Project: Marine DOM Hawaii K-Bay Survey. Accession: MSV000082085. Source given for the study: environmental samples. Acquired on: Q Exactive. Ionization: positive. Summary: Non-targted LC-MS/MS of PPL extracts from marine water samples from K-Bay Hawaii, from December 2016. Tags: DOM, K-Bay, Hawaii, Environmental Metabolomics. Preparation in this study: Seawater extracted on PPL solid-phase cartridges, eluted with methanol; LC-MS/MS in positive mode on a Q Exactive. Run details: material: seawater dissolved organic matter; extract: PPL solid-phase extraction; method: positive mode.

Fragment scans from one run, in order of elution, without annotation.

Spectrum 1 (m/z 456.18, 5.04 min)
# Peak m/z	Abund
83.0493	325
86.0964	320
95.0492	346
107.0853	289
119.0857	350
123.0803	297
139.0755	299
163.0756	314
183.1173	288
189.0903	442
211.1115	392
213.0912	300
213.1275	294
215.1068	302
269.1165	353
283.1326	327
287.1284	328
297.1112	335
301.1061	290
315.1219	407
329.1387	384
333.1346	289
343.1173	359
347.1490	352
357.1325	469
361.1259	511
375.1429	616
375.1819	348
379.1378	364
393.1548	713
403.1321	508
403.1774	302
421.1457	999
422.1502	301
439.1602	550
447.3463	499

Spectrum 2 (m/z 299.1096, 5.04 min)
# Peak m/z	Abund
83.0494	17
93.0699	15
107.0854	14
109.0647	16
119.0857	11
121.0649	13
121.1011	13
123.0805	13
125.0595	18
127.0369	33
130.0864	16
135.0805	14
149.0962	13
151.0752	15
168.0653	18
173.0965	12
175.0754	11
175.1116	12
177.0910	15
179.0700	13
195.0629	206
196.0658	23
205.0859	12
213.0734	367
214.0766	43
219.1016	12
235.1330	13
237.1124	12
265.1074	20
265.1428	14
268.1180	15
283.1173	12
299.1096	999

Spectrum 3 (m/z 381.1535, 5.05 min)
# Peak m/z	Abund
145.1013	242
161.0963	236
171.1167	218
173.0961	254
187.1120	233
199.1116	207
201.0912	210
211.1124	200
213.1274	212
215.1074	244
217.1221	207
229.1228	304
241.1228	211
255.1381	283
257.1176	315
271.1328	274
273.1473	217
275.1275	224
285.1114	225
289.1434	245
299.1279	306
301.1429	370
303.1233	252
317.1385	401
319.1171	203
319.1546	363
329.1383	242
335.1501	264
345.1331	315
347.1118	304
347.1497	608
363.1451	417
364.1401	351
365.1217	293
365.1604	603
381.1536	999

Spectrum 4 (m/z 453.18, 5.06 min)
# Peak m/z	Abund
83.0493	245
93.0700	172
109.0648	170
147.0803	193
161.0962	169
163.0752	178
165.0910	173
173.0962	179
197.0962	171
201.0908	198
211.1120	175
213.0914	168
215.1068	213
227.1072	210
241.1223	210
253.1223	169
283.1322	241
297.1122	172
311.1271	218
313.1424	185
327.1587	197
355.1538	272
373.1265	253
373.1678	349
389.1632	226
391.1375	202
391.1832	235
401.1215	208
401.1655	307
417.1542	194
418.1536	258
419.1297	195
419.1767	397
437.1413	196
447.3488	251
453.1768	999

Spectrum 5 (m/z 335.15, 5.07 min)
# Peak m/z	Abund
105.0701	125
107.0855	150
119.0857	126
145.1012	169
155.1308	226
156.1383	175
157.1012	183
161.0966	121
171.1167	146
173.0958	145
183.1169	157
187.1116	216
201.0901	163
201.1277	145
203.1069	130
211.1128	159
215.1062	192
225.1278	124
229.0871	120
229.1220	228
243.0999	143
243.1378	218
257.1144	141
271.1333	233
273.1488	125
275.1287	127
287.1387	255
289.1074	130
289.1440	195
290.1404	167
299.1283	173
303.1319	169
317.1395	253
318.1359	275
318.1722	176
335.1489	999

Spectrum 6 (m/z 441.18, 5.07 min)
# Peak m/z	Abund
109.0651	400
119.0855	367
135.0805	372
189.0911	400
213.0912	371
217.0862	366
227.1080	382
229.1223	442
241.1224	364
243.1019	363
269.1163	422
271.1321	359
273.1107	427
287.1275	375
299.1265	449
301.1063	390
301.1429	498
315.1219	523
315.1589	439
329.1382	401
331.1177	365
333.1328	428
343.1241	509
343.1532	557
359.1483	358
361.1259	784
361.1662	814
377.1606	371
379.1349	637
379.1820	454
389.1139	521
389.1636	641
405.1533	359
407.1244	999
407.1713	762
425.1356	591

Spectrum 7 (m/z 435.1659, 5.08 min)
# Peak m/z	Abund
83.0495	91
86.0968	73
89.0600	77
95.0494	86
107.0859	72
109.0653	71
119.0860	89
121.0653	80
133.1016	88
135.0807	68
157.1021	68
159.0812	71
165.0919	71
171.1175	73
173.0968	82
189.0918	77
223.1119	109
227.1081	84
237.1281	73
253.1250	74
265.1238	68
267.1394	73
311.1290	82
327.1610	79
355.1575	84
357.1369	85
371.1504	133
373.1671	76
389.1628	83
399.1444	83
401.1622	101
404.1360	83
417.1547	155
418.1543	97
419.1760	96
435.1672	999

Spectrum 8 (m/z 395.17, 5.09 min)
# Peak m/z	Abund
109.0650	274
145.1012	290
157.1009	270
161.0963	280
171.1165	276
175.1124	276
185.0961	302
188.0918	653
189.0916	339
199.1121	299
211.1120	321
215.1069	430
225.1282	389
229.1220	360
241.1221	379
243.1375	292
257.1171	272
271.1331	453
285.1485	363
287.1278	348
313.1429	330
315.1218	505
315.1591	387
317.1395	278
331.1185	315
331.1544	449
333.1329	474
359.1504	395
361.1265	594
361.1680	546
377.1167	282
377.1637	536
378.1587	439
379.1347	649
379.1836	421
395.1696	999

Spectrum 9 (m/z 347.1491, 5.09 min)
# Peak m/z	Abund
83.0494	91
95.0493	89
95.0857	97
107.0858	113
109.0649	108
111.0442	102
122.0603	282
135.0805	96
143.0856	119
145.1016	115
147.0807	86
157.1014	142
159.0809	91
163.0753	90
169.1008	92
171.1166	101
173.0965	87
185.0960	104
199.1116	109
203.1058	99
211.1120	96
213.1273	86
227.1069	131
241.1225	130
255.1380	129
269.1183	88
283.1330	131
301.1436	199
302.1409	119
307.1161	101
311.1289	89
329.1390	205
329.1774	112
330.1354	220
330.1730	118
347.1498	999

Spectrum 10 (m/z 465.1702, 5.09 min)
# Peak m/z	Abund
86.0966	695
87.0443	471
89.0599	497
95.0491	524
97.0649	428
109.0650	462
123.0806	471
135.0806	539
143.0855	443
149.0598	561
161.0599	470
163.0755	440
173.0963	452
187.1115	619
203.1069	474
211.1118	425
213.0910	477
229.1227	522
267.1385	430
281.1175	478
323.1638	465
325.1439	482
337.1425	439
341.1395	444
367.1538	490
383.1500	511
384.1526	435
385.1643	578
401.1609	513
413.1605	442
429.1549	655
431.1245	427
431.1788	999
447.1664	755
447.3470	650
448.1646	693

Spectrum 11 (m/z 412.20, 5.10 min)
# Peak m/z	Abund
83.0494	313
109.0650	334
157.1015	364
159.0811	302
199.1441	344
201.0914	304
210.1488	348
215.1074	400
227.1065	367
229.1219	434
243.1018	368
257.1185	399
271.0969	331
271.1311	416
275.1279	327
285.1472	413
289.1070	387
289.1435	377
299.1274	353
303.1218	425
303.1588	426
313.1433	482
317.1014	311
317.1388	464
331.1170	528
331.1544	689
335.1112	323
335.1460	380
349.1285	539
349.1642	397
359.1118	308
359.1490	648
377.1217	694
377.1605	999
395.1243	676
395.1782	692

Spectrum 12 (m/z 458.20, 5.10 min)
# Peak m/z	Abund
86.0967	500
87.0442	439
89.0597	540
95.0490	677
109.0648	455
111.0442	423
137.0594	425
147.0803	473
148.0751	674
163.0755	461
163.1331	460
175.0753	436
177.0909	432
189.0906	596
199.1116	480
215.1067	469
271.1314	442
299.1271	448
303.1234	491
317.1008	419
317.1377	588
327.1222	510
341.1401	478
345.1341	628
359.1494	664
363.1072	428
363.1452	496
377.1216	491
377.1625	911
387.1440	548
391.1390	423
395.1337	487
405.1558	999
423.1250	613
423.1710	861
447.3494	629

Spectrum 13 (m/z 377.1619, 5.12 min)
# Peak m/z	Abund
81.0700	84
93.0700	85
95.0492	93
107.0856	146
135.0804	95
143.0858	92
145.1015	99
147.0807	88
153.0547	84
171.1168	91
175.0750	89
183.1171	91
185.0961	99
211.1124	117
215.1065	98
225.1274	89
227.1068	85
229.1227	101
257.1177	101
267.1377	125
271.1324	126
285.1479	85
295.1324	90
299.1272	99
313.1430	167
314.1411	112
317.1403	91
331.1185	85
331.1547	119
332.1512	110
341.1377	119
359.1509	264
360.1455	200
360.1900	114
361.1664	93
377.1594	999

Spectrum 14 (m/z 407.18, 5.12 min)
# Peak m/z	Abund
109.0648	418
119.0856	399
123.0804	364
135.0804	398
157.1015	396
159.1168	365
171.1169	524
183.1169	384
209.1331	373
211.1126	456
213.0918	400
215.1073	378
229.1219	434
241.1219	583
255.1387	579
283.1322	649
287.1273	435
299.1280	382
311.1278	378
315.1593	368
325.1441	419
327.1282	458
327.1534	460
329.1381	415
343.1554	839
344.1532	395
345.1330	551
361.1663	406
371.1468	566
372.1497	374
373.1283	370
373.1690	534
389.1616	918
390.1556	999
391.1353	483
391.1777	413

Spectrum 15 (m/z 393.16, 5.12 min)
# Peak m/z	Abund
143.0855	120
157.1008	114
171.1167	108
173.0964	111
183.1169	114
185.0970	116
187.1116	109
189.0903	112
197.1331	120
199.1114	122
211.1123	119
213.0921	129
215.1074	117
225.1274	125
227.1066	126
241.1222	192
255.1382	138
269.1172	170
283.1325	156
287.1280	154
301.1429	146
311.1272	156
313.1425	186
315.1217	116
329.1382	263
331.1532	194
341.1390	116
347.1483	182
357.1324	120
359.1497	220
361.1316	115
375.1430	315
376.1363	158
376.1783	118
377.1613	244
393.1542	999

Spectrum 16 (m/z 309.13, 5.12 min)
# Peak m/z	Abund
89.0598	171
105.0700	212
107.0854	215
109.0649	168
119.0856	183
133.1008	212
147.0806	175
157.1014	283
159.1168	334
163.1329	174
171.1164	217
173.0962	185
175.0756	180
175.1120	175
187.1117	191
189.0913	267
199.1123	199
201.1279	190
203.1067	405
204.1022	177
217.1219	294
229.1225	181
231.1014	294
236.1282	308
245.1175	332
246.1121	204
247.1334	168
249.1121	168
263.1280	304
264.1240	509
273.1125	197
291.1235	321
292.1198	328
292.1559	298
293.1373	373
309.1318	999

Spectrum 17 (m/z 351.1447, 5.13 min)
# Peak m/z	Abund
107.0856	155
133.1010	174
157.1014	156
159.1168	164
161.0965	158
164.0699	177
171.1165	169
173.0961	174
185.0967	163
187.1113	162
189.0912	152
197.0969	149
199.1119	200
203.1063	168
213.1281	157
217.1218	177
227.1074	214
241.1224	239
243.1383	174
245.1160	186
259.1328	231
271.1326	155
287.1280	314
287.1636	154
289.1432	153
305.1372	287
306.1357	148
315.1227	172
317.1384	211
319.1140	250
320.1131	204
333.1339	358
334.1329	193
334.1665	215
335.1488	306
351.1429	999

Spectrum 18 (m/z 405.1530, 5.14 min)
# Peak m/z	Abund
83.0494	67
89.0598	59
95.0493	66
107.0857	80
109.0649	75
121.0651	61
135.0806	64
145.1012	78
147.0803	64
157.1014	59
159.0803	70
161.0965	83
173.0963	62
197.0966	59
205.0855	61
216.1746	104
239.1062	61
253.1231	102
255.1385	61
267.1379	60
281.1165	83
295.1323	61
299.1268	73
313.1437	83
325.1416	60
341.1391	134
341.1761	61
342.1721	59
359.1491	66
374.1215	66
387.1414	155
387.1834	82
388.1404	83
388.1838	100
389.1624	71
405.1534	999

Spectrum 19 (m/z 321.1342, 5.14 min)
# Peak m/z	Abund
119.0854	134
123.0803	141
145.1013	175
157.1010	236
159.0806	147
159.1168	129
161.0961	135
171.1170	186
173.0959	170
183.1171	122
185.0963	127
185.1322	116
187.1114	149
201.0909	149
201.1270	132
203.1066	134
215.1070	186
229.1225	171
239.1067	119
243.1376	124
257.1162	162
257.1540	167
258.1143	123
261.1487	139
262.1095	114
262.1444	128
275.1281	242
276.1251	204
276.1600	125
289.1155	133
290.1007	146
303.1237	321
303.1607	215
304.1213	194
304.1552	279
321.1324	999

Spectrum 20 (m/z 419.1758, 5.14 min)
# Peak m/z	Abund
93.0700	94
95.0495	97
99.0441	97
105.0700	94
107.0858	76
109.0648	128
121.0647	96
123.0803	93
125.0601	79
131.0854	77
135.0804	99
149.0963	74
151.0755	88
157.1014	75
159.0806	92
159.1169	75
161.0963	76
171.1168	80
185.0964	84
189.0912	77
191.0703	79
201.0906	89
215.1069	72
227.1069	85
233.0806	84
267.1381	80
327.1592	74
341.1399	73
355.1547	116
374.1616	84
379.1367	85
383.1501	77
385.1637	76
401.1622	184
402.1529	150
419.1771	999

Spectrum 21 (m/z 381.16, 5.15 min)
# Peak m/z	Abund
83.0494	302
105.0698	305
139.0390	445
145.1013	307
157.1012	422
171.1169	410
173.0962	392
187.1114	357
201.0910	308
215.1071	481
229.1227	462
241.1223	306
243.1013	327
243.1378	369
255.1380	485
257.1169	419
257.1561	302
271.1327	499
273.1487	361
283.1320	356
285.1124	343
299.1277	416
301.1429	708
303.1236	327
317.1383	736
318.1388	342
319.1537	572
329.1383	436
335.1500	408
345.1334	584
347.1117	360
347.1493	964
349.1323	335
363.1448	655
364.1377	460
365.1601	999

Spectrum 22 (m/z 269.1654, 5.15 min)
# Peak m/z	Abund
89.0598	36
105.0699	381
106.0733	35
122.0964	59
148.0757	134
252.1383	999
253.1415	264
269.1651	80

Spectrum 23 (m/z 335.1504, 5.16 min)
# Peak m/z	Abund
131.0856	131
133.1011	103
135.0806	104
136.0757	111
143.0853	109
145.1015	108
157.1011	146
159.1169	153
171.1166	152
173.0962	191
173.1324	134
183.1162	171
185.1324	115
187.1123	158
199.1118	115
201.0912	116
201.1266	164
211.1118	112
215.1067	143
229.1225	193
243.1378	231
253.1227	116
257.1176	156
258.1149	105
271.1330	221
273.1491	105
275.1297	113
289.1443	226
290.1408	158
299.1277	144
303.1313	209
317.1401	336
318.1360	281
318.1729	156
319.1551	145
335.1487	999

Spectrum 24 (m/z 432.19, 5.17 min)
# Peak m/z	Abund
81.0701	464
83.0493	576
95.0492	620
107.0858	396
109.0650	713
111.0441	432
111.0806	436
119.0856	449
121.0647	577
125.0600	453
135.0802	505
137.0597	518
159.0805	451
163.0755	457
167.0701	427
177.0909	424
189.0911	411
201.0911	409
210.1501	680
223.1122	398
227.1064	484
259.0970	392
277.1054	404
291.1230	435
319.1176	501
333.1336	488
347.1118	463
351.1477	501
365.1231	520
369.1688	602
373.1317	416
387.1421	393
397.1551	596
401.1260	431
415.1302	999
415.1883	730

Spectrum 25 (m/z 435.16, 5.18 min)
# Peak m/z	Abund
83.0495	91
89.0599	76
93.0700	102
95.0492	106
105.0702	88
107.0857	90
109.0651	81
119.0857	78
121.0649	102
143.0858	85
155.0703	75
163.0763	80
173.0962	95
175.0754	105
191.1074	76
199.1125	83
203.1069	85
279.1388	75
283.1342	85
297.1121	78
311.1278	113
325.1447	104
329.1401	105
353.1396	92
357.1354	93
371.1510	112
373.1659	112
389.1612	87
400.1821	86
401.1607	152
403.1408	89
417.1524	161
417.1988	86
418.1503	102
418.1942	90
435.1656	999

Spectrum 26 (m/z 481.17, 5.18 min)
# Peak m/z	Abund
83.0494	222
87.0440	204
89.0598	199
91.0542	198
93.0700	214
95.0492	251
109.0648	240
123.0804	222
133.1011	197
135.0804	265
137.0596	230
139.0752	201
161.0967	195
163.0753	211
189.0913	218
211.1111	225
215.1070	290
227.1066	214
241.1221	272
253.1217	202
269.1164	195
283.1319	227
297.1111	193
307.1310	198
313.1419	229
323.1277	196
341.1389	232
383.1489	227
401.1595	439
415.1392	205
419.1714	288
429.1535	243
447.1662	596
447.3468	267
465.1767	236
481.1633	999

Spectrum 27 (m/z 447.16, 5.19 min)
# Peak m/z	Abund
83.0493	117
87.0442	94
89.0598	192
95.0490	95
95.0856	59
105.0701	101
109.0650	150
111.0442	92
119.0854	133
133.0645	88
133.0857	121
135.0805	106
137.0598	104
143.0854	88
145.1010	113
149.0961	93
151.0755	96
159.0804	90
159.1173	85
171.0801	57
173.0961	103
175.0756	91
181.0856	96
185.0962	91
189.0912	99
191.0705	56
199.1121	95
201.0909	97
227.1071	112
229.0845	81
334.1359	56
385.1642	137
395.1336	108
413.1565	111
430.1523	120
447.1658	999

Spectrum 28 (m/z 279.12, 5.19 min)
# Peak m/z	Abund
81.0701	394
91.0544	170
95.0492	167
95.0854	280
99.0443	265
101.0599	448
105.0698	226
109.0649	188
119.0854	251
120.0808	167
123.0803	567
133.0649	184
133.1011	210
139.0755	595
145.1010	231
147.0808	171
149.0234	189
159.1170	175
163.0751	200
173.0959	288
175.1123	166
177.0907	193
187.1121	247
189.1275	209
191.1070	192
205.1226	185
215.1066	262
219.0992	245
220.0969	195
233.1162	283
234.1126	251
261.1122	261
261.1482	442
262.1074	292
262.1425	277
279.1212	999

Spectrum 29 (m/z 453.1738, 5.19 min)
# Peak m/z	Abund
83.0494	305
95.0492	334
185.0961	275
187.1118	256
189.0908	271
213.0907	258
239.1068	290
253.1223	293
269.1165	291
283.1323	366
285.1116	273
287.1269	277
299.1269	330
313.1432	365
327.1589	281
329.1387	442
341.1395	261
343.1549	272
355.1548	398
357.1337	271
359.1502	263
371.1483	270
373.1267	285
373.1653	455
377.1609	277
391.1377	273
391.1764	267
401.1609	398
417.1551	286
419.1300	409
419.1793	537
421.1509	254
435.1701	360
437.1912	373
447.3487	384
453.1766	999

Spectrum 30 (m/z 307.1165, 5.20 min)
# Peak m/z	Abund
93.0702	148
95.0493	149
107.0856	149
109.0649	170
119.0859	156
124.0756	148
131.0857	142
145.1018	181
147.0804	150
152.0708	168
157.1016	163
159.0806	160
159.1174	215
161.0962	160
171.1173	160
173.0957	252
175.1119	163
187.1114	189
189.0913	144
201.1268	232
203.1068	154
215.1067	189
229.1223	211
243.1015	141
243.1384	260
261.1092	195
261.1470	177
262.1093	162
262.1420	244
271.1328	147
275.1389	159
289.1090	282
289.1442	307
290.1030	165
290.1399	311
307.1157	999

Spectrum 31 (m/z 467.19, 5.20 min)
# Peak m/z	Abund
83.0492	329
87.0441	361
89.0598	999
109.0648	404
123.0804	289
133.0859	630
135.0806	318
177.0907	306
185.0964	300
201.0908	330
227.1067	354
267.1379	355
271.1328	301
281.1164	297
283.0963	293
285.1128	310
299.1263	304
311.1271	376
313.1419	290
325.1432	302
341.1390	314
343.1545	332
353.1389	324
369.1301	431
371.1478	403
373.1286	292
387.1393	549
405.1521	306
415.1302	491
415.1783	348
431.1696	355
433.1427	584
433.1914	344
447.3489	518
450.1781	319
451.1558	517

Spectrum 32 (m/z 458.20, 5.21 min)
# Peak m/z	Abund
83.0494	477
86.0968	628
87.0443	429
89.0599	999
95.0491	445
109.0648	540
113.0598	397
119.0856	391
123.0802	402
133.0862	390
135.0804	561
149.0961	399
157.1010	394
159.0807	618
161.0957	408
201.0904	401
227.1074	402
231.1019	402
257.1180	440
299.1267	485
313.1055	423
317.1383	406
331.1540	450
341.1363	396
345.1336	669
359.1494	651
363.1451	483
377.1605	698
391.1399	493
395.1732	460
405.1564	737
406.1560	483
409.1497	632
423.1709	902
441.1809	521
447.3485	836

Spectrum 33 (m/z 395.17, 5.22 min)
# Peak m/z	Abund
83.0492	224
133.1011	233
173.0963	227
183.1169	223
187.1121	222
199.1121	281
201.0911	250
211.1126	240
215.1074	269
229.1223	331
243.1381	236
255.1008	250
257.1175	288
269.1530	247
271.1326	346
285.1488	289
287.1278	305
297.1478	235
313.1428	308
315.1222	377
315.1590	343
317.1383	251
331.1184	220
331.1540	312
333.1330	405
343.1173	230
343.1547	330
349.1674	224
359.1497	401
361.1277	468
361.1655	460
377.1626	386
378.1572	389
379.1355	426
379.1803	386
395.1696	999

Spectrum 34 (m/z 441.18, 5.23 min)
# Peak m/z	Abund
109.0648	386
123.0802	450
135.0803	389
173.0964	383
177.0911	377
187.1117	393
203.1073	424
229.1224	375
231.1008	399
239.1068	375
255.1385	417
269.1533	404
271.1329	418
283.1326	471
287.1281	479
297.1124	361
299.1276	434
301.1069	395
301.1430	477
315.1254	413
315.1551	403
317.1382	455
333.1331	381
343.1170	417
343.1545	755
347.1135	415
347.1511	363
361.1276	505
361.1654	825
379.1333	457
389.1212	380
389.1623	913
407.1331	999
407.1712	851
424.1659	443
425.1335	410

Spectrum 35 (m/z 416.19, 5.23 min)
# Peak m/z	Abund
95.0489	342
97.0645	346
105.0697	379
109.0646	377
119.0854	366
125.0596	324
135.0801	403
147.0803	324
157.1009	359
173.0955	400
177.0907	379
185.0956	347
215.1072	468
229.1223	394
231.1003	342
247.1325	327
257.1162	360
271.1317	339
275.1271	376
289.1429	371
303.1223	362
317.1381	500
321.1320	653
335.1107	383
335.1486	734
339.1430	433
345.1312	324
349.1270	395
353.1620	362
363.1425	758
367.1389	377
375.1430	411
381.1571	999
382.1577	363
399.1378	522
416.1841	530

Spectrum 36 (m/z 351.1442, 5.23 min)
# Peak m/z	Abund
111.0441	140
119.0858	143
157.1016	153
159.0804	150
159.1167	149
161.0960	166
171.1171	195
173.0965	169
187.1121	152
189.0912	141
199.1118	183
203.1074	149
213.0918	140
215.1067	138
217.1220	201
227.1071	195
229.1230	183
241.1224	216
243.1376	195
245.1171	197
259.1322	180
271.1326	161
287.1276	276
287.1634	174
289.1432	165
305.1383	244
306.1357	159
315.1220	196
317.1379	220
320.1136	142
333.1339	315
333.1710	143
334.1322	248
334.1616	217
335.1496	362
351.1431	999

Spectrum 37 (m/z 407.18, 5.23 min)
# Peak m/z	Abund
107.0858	533
119.0856	426
135.0805	413
147.0806	382
159.0807	398
173.0963	395
183.1169	481
209.1329	384
211.1117	431
213.0914	377
213.1276	381
225.1275	416
227.1070	456
241.1231	468
255.1367	556
269.1171	556
283.1328	593
285.1126	399
287.1276	394
297.1483	380
325.1437	485
329.1383	524
343.1544	616
344.1532	423
345.1329	555
345.1695	394
361.1645	382
371.1499	608
372.1470	380
373.1243	576
373.1681	568
376.1374	493
389.1207	431
389.1619	954
390.1565	999
391.1324	662

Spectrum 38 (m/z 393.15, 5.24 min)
# Peak m/z	Abund
95.0491	102
123.0805	97
131.0855	92
157.1015	134
183.1172	117
185.0961	92
199.1118	96
201.0909	102
227.1079	139
229.1223	112
237.1272	96
241.1226	147
243.1371	101
255.1024	108
255.1376	99
267.1391	111
269.1192	109
283.1326	123
285.1479	110
301.1430	149
311.1273	113
313.1426	170
315.1222	105
329.1381	204
330.1387	108
331.1534	154
333.1333	103
347.1487	187
357.1318	127
359.1496	192
361.1324	97
375.1426	269
376.1390	135
376.1848	115
377.1610	217
393.1526	999

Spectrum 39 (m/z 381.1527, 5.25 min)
# Peak m/z	Abund
83.0494	228
131.0858	210
171.1169	298
173.0966	246
199.1116	211
201.0915	214
201.1281	235
213.1280	261
215.1070	311
227.1070	228
229.1219	308
241.1220	242
243.1009	251
257.1171	355
257.1547	210
271.1325	293
273.1479	229
275.1279	221
285.1123	216
289.1428	224
299.1270	290
301.1428	429
303.1229	313
317.1382	476
319.1175	214
319.1538	351
329.1379	376
335.1492	255
345.1330	375
347.1495	750
363.1443	503
364.1378	342
364.1837	243
365.1217	219
365.1600	690
381.1526	999

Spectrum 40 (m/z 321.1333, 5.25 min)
# Peak m/z	Abund
105.0699	192
107.0855	149
119.0858	184
121.0646	141
131.0854	153
133.1010	159
145.1013	209
157.1004	176
159.0804	149
161.0961	141
171.1169	188
173.0967	180
183.1170	145
185.0960	152
187.1121	241
201.0908	153
201.1275	184
215.1069	208
215.1431	166
229.1226	279
243.1015	143
243.1381	159
257.1160	241
257.1532	231
262.1077	146
275.1275	230
276.1268	188
276.1607	152
285.1488	149
289.1161	146
303.1230	362
303.1599	242
304.1194	205
304.1559	274
305.1400	154
321.1326	999
